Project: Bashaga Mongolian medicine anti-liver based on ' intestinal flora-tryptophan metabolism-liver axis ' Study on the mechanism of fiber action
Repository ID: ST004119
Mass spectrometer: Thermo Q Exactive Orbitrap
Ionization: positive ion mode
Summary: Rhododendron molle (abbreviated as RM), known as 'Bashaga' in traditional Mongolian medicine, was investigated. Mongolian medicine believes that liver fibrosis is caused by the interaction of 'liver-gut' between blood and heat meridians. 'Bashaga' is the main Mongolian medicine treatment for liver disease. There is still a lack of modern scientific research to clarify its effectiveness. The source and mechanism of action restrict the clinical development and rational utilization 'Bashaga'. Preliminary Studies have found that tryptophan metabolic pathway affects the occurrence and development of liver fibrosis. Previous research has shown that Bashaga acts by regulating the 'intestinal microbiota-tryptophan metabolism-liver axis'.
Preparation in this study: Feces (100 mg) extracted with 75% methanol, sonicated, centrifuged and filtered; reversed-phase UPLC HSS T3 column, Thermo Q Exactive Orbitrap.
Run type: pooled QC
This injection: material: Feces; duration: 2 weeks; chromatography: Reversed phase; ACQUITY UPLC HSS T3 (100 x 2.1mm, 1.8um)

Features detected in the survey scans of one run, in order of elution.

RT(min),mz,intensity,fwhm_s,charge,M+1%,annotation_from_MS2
10.21,207.0177,5.3e6,58,1,8,
10.21,110.5222,5.0e6,47,-,-,
10.21,393.2999,4.1e6,9,-,-,
10.21,183.0102,3.8e6,60,1,7,
10.25,112.0184,2.8e7,45,-,-,
10.25,109.5221,2.9e6,56,-,-,
10.25,338.3418,2.8e6,15,1,23,
10.28,111.0207,7.4e7,51,1,0,
10.28,313.2737,5.1e6,11,-,-,C19H37O3+
10.28,448.2950,3.7e6,11,1,31,
10.28,120.0259,3.1e6,54,-,-,
10.28,409.3101,2.7e6,11,1,35,
10.28,426.3128,2.6e6,8,1,42,
10.32,423.3623,4.4e7,8,1,31,
10.32,139.9881,4.3e7,58,1,4,
10.32,131.5338,1.6e7,62,-,-,
10.32,567.4047,1.2e7,8,1,38,
10.32,181.0146,1.1e7,60,1,7,
10.32,441.3730,1.0e7,8,1,31,C30H49O2+
10.32,111.5223,6.5e6,47,-,-,
10.32,132.5314,5.9e6,24,-,-,
10.32,311.2581,5.2e6,8,1,22,
10.32,156.9909,4.6e6,49,-,-,
10.32,540.5355,3.6e6,11,1,32,
10.32,405.3518,3.5e6,8,-,-,
10.32,217.1953,2.6e6,8,-,-,
10.35,110.0206,5.9e7,49,-,-,
10.35,109.0229,3.6e6,47,-,-,
10.35,305.2477,3.4e6,9,-,-,
10.39,310.6792,5.8e6,6,2,39,
10.39,311.6795,4.4e6,6,-,-,
10.39,481.3657,3.2e6,34,-,-,
10.43,124.0873,1.5e7,9,-,-,C6H10N3+
10.43,637.3052,2.5e6,7,-,-,
10.46,393.3517,5.8e6,9,1,28,
10.46,455.3500,2.7e6,6,-,-,
10.50,411.3623,9.8e6,11,1,30,C29H47O+
10.50,184.9858,6.3e6,62,1,6,
10.53,182.9854,8.4e6,43,-,-,
10.53,337.1673,7.2e6,8,1,19,
10.57,357.3001,2.1e7,8,1,24,C21H41O4+
10.57,339.2895,2.0e7,8,1,21,C21H40O4 [M+H-H2O]+
10.57,265.2528,1.3e7,8,1,19,C18H34O2 [M+H-H2O]+
10.60,499.3400,9.6e6,6,1,35,
10.60,311.2582,7.8e6,8,1,22,
10.60,279.2321,3.7e6,11,1,16,C18H31O2+
10.64,497.3604,5.6e6,9,1,27,
10.64,483.3659,5.4e6,13,1,30,
10.64,205.0173,5.1e6,60,-,-,
10.64,459.3472,3.4e6,9,1,34,C29H47O4+
10.64,499.3715,3.2e6,9,2,54,
10.68,621.4701,3.3e6,9,-,-,
10.68,477.3588,3.1e6,9,-,-,
10.68,270.2793,2.7e6,6,-,-,
10.71,892.6570,3.5e6,6,1,52,C44H94NO16+
10.71,455.3461,3.4e6,9,2,58,
10.71,457.8232,2.9e6,6,2,62,
10.75,848.6304,5.4e6,6,1,40,C42H90NO15+
10.78,297.2790,8.8e7,9,1,20,
10.78,265.2528,1.9e7,9,1,18,C18H33O+
10.78,336.2898,1.8e7,9,-,-,C21H38NO2+
10.78,804.6040,9.8e6,6,1,42,
10.78,247.2422,6.2e6,9,-,-,C18H31+
10.78,809.5589,4.1e6,6,1,43,
10.78,283.2633,3.3e6,9,-,-,
10.78,315.2896,2.7e6,9,-,-,C19H39O3+
10.82,760.5778,9.0e6,11,1,44,
10.82,765.5324,2.8e6,9,-,-,
10.82,483.3818,2.7e6,9,1,33,
10.89,716.5517,1.6e7,9,1,40,
10.89,591.4597,1.2e7,9,1,37,
10.89,131.1626,9.3e6,13,-,-,
10.89,141.9836,9.1e6,32,-,-,
10.89,721.5067,4.2e6,9,1,37,
10.89,413.3416,3.9e6,9,1,26,C28H45O2+
10.89,540.3748,3.0e6,6,2,74,
10.89,629.4171,2.9e6,13,1,29,
10.89,562.3874,2.8e6,9,2,50,
10.89,542.8521,2.5e6,6,-,-,
10.93,672.5256,1.2e7,9,1,42,
10.96,112.0184,1.6e7,43,-,-,
10.96,628.4995,9.1e6,9,1,35,
10.96,273.2577,4.0e6,9,-,-,C20H33+
11.00,584.4734,1.2e7,9,1,38,
11.00,313.2738,7.2e6,9,-,-,
11.00,335.2558,6.5e6,9,-,-,
11.00,619.4213,3.4e6,6,2,78,
11.00,299.2583,3.0e6,9,-,-,
11.00,589.4278,2.9e6,11,1,29,
11.03,597.4086,2.5e6,11,2,83,
11.07,411.3622,1.0e8,9,1,32,C29H47O+
11.07,328.3211,2.4e7,9,-,-,
11.07,393.3516,1.8e7,9,1,32,
11.07,540.4475,5.8e6,11,1,31,C28H62NO8+
11.07,615.4594,5.6e6,9,1,39,
11.07,496.4212,5.5e6,9,1,25,
11.07,575.3950,4.9e6,6,2,60,
11.07,189.1640,4.8e6,9,-,-,C14H21+
11.07,217.1953,4.6e6,9,-,-,C16H25+
11.07,501.3762,4.0e6,6,1,25,
11.07,577.8731,3.8e6,6,2,72,
11.07,545.4023,3.6e6,9,1,24,C28H58NaO8+
11.07,481.3656,3.2e6,17,-,-,
11.07,193.1590,2.7e6,9,-,-,
11.07,599.8859,2.6e6,9,2,66,
11.07,203.1797,2.6e6,9,-,-,
11.07,177.1640,2.6e6,9,-,-,
11.07,580.3507,2.5e6,6,2,49,
11.10,468.3213,1.1e7,6,1,30,
11.10,553.3826,4.5e6,8,2,54,
11.10,555.8601,3.7e6,8,2,63,
11.14,533.8470,5.0e6,8,2,51,
11.14,531.3695,4.8e6,6,2,57,
11.14,446.3392,4.4e6,8,1,35,
11.14,483.3084,3.3e6,8,-,-,
11.17,308.2948,3.2e6,8,1,28,
11.21,485.3605,2.0e7,8,1,32,
11.21,912.6255,9.2e6,6,1,55,
11.21,917.5805,8.9e6,6,1,44,
11.21,956.6517,8.2e6,8,1,54,
11.21,961.6072,7.8e6,8,1,47,
11.21,613.4441,4.4e6,21,1,45,
11.21,645.4704,3.7e6,21,1,38,
11.21,631.4908,2.6e6,28,1,34,
11.25,868.5990,7.9e6,9,1,49,
11.25,873.5543,7.8e6,6,1,47,
11.28,829.5279,4.9e6,9,1,46,
11.28,824.5731,4.7e6,9,1,47,
11.32,785.5019,4.9e6,9,1,41,
11.32,780.5464,3.8e6,9,1,47,
11.32,741.4753,3.5e6,9,1,47,
11.32,960.6831,2.9e6,7,1,44,
11.35,409.3466,3.6e7,9,1,31,C29H45O+
11.35,427.3572,3.6e7,9,1,29,C29H47O2+
11.35,916.6565,3.4e6,6,1,55,
11.35,403.3573,3.3e6,9,-,-,C27H47O2+
11.35,338.3418,3.0e6,15,1,28,C22H43NO [M+H]+
11.35,245.1901,2.7e6,6,-,-,
11.39,406.3294,7.2e6,13,1,24,
11.39,872.6306,3.2e6,6,1,53,
11.42,828.6043,4.6e6,6,1,48,
11.46,124.0873,7.9e7,9,-,-,C6H10N3+
11.46,784.5779,5.8e6,6,1,48,
11.50,740.5515,4.2e6,6,1,46,
11.53,696.5255,3.9e6,6,1,43,
11.57,652.4993,3.0e6,6,1,34,
11.60,293.2475,4.2e6,9,1,19,C19H33O2+
11.60,608.4727,2.6e6,6,-,-,
11.64,481.3503,5.1e6,9,-,-,
11.64,146.1177,4.7e6,109,-,-,C7H16NO2+
11.64,437.3240,4.6e6,6,-,-,
11.64,525.3765,3.9e6,9,-,-,
11.64,617.4751,3.8e6,9,1,40,
11.64,279.2320,2.6e6,9,1,18,C18H31O2+
11.68,459.3472,1.7e7,9,1,38,C29H47O4+
11.71,146.9805,3.6e6,34,-,-,
11.75,425.3780,3.1e6,6,1,32,C30H49O+
11.82,433.2850,3.1e7,9,1,26,
11.82,432.2775,1.3e7,9,-,-,
11.82,112.0184,9.8e6,21,-,-,
11.82,417.2540,6.5e6,9,1,29,
11.85,409.3468,9.4e6,9,1,33,C29H45O+
11.85,427.3573,4.1e6,9,1,31,
11.92,284.2949,3.9e7,9,1,19,
11.92,124.0873,2.6e7,24,1,6,C6H10N3+
11.92,123.0795,4.1e6,19,1,7,
11.92,411.3625,2.7e6,6,1,31,C29H47O+
11.96,407.3674,4.0e6,9,1,29,C30H47+
11.96,465.3707,3.7e6,9,1,34,C30H50NaO2+
11.96,425.3417,2.5e6,9,1,33,C29H45O2+
12.03,112.0184,1.0e7,9,-,-,
12.07,144.9823,1.3e7,9,-,-,
12.14,310.3105,2.8e6,9,1,25,
12.25,139.9881,3.1e7,55,-,-,
12.25,112.0184,1.3e7,26,-,-,
12.25,141.9836,1.2e7,22,1,4,
12.25,146.1177,5.3e6,28,-,-,C7H16NO2+
12.25,183.0102,3.3e6,34,-,-,
12.35,110.0205,8.9e6,11,1,3,
12.35,463.3549,3.8e6,17,1,37,
12.35,423.3623,2.5e6,17,1,36,
12.39,124.0873,3.1e7,11,1,6,C6H10N3+
12.39,123.0794,4.5e6,11,-,-,
12.43,132.5314,3.3e6,23,-,-,
12.46,605.4753,1.7e7,8,1,38,
12.46,427.3573,1.6e7,8,1,33,
12.46,583.4934,8.1e6,8,1,34,
12.46,446.3731,7.3e6,15,1,32,
12.46,468.3578,5.4e6,8,1,34,
12.46,165.0913,3.1e6,8,-,-,C10H13O2+
12.46,629.4755,3.1e6,11,1,41,
12.49,141.9836,1.2e7,23,-,-,
12.49,146.1177,6.7e6,15,-,-,C7H16NO2+
12.49,201.9758,3.9e6,32,1,3,
12.49,128.1437,3.6e6,86,-,-,
12.49,584.4218,3.4e6,10,1,35,
12.49,107.9673,3.2e6,64,-,-,
12.53,123.0794,4.0e6,6,-,-,
12.57,124.0873,2.9e7,11,1,7,C6H10N3+
12.57,310.3104,2.6e6,8,-,-,
12.60,445.3678,1.4e7,17,-,-,C29H49O3+
12.71,393.2976,6.4e6,9,1,23,
12.71,415.3573,3.5e6,9,1,35,
12.74,437.3393,3.3e6,11,1,32,
12.74,397.3468,2.6e6,11,-,-,C28H45O+
12.81,425.3776,3.3e6,9,1,25,C30H49O+
12.81,465.3705,2.6e6,9,-,-,
12.89,124.0873,5.2e7,13,1,6,C6H10N3+
12.89,123.0794,9.9e6,13,-,-,
12.89,568.4269,7.8e6,9,1,40,
12.89,567.4197,4.7e6,9,-,-,
12.89,584.4218,2.6e6,9,1,48,
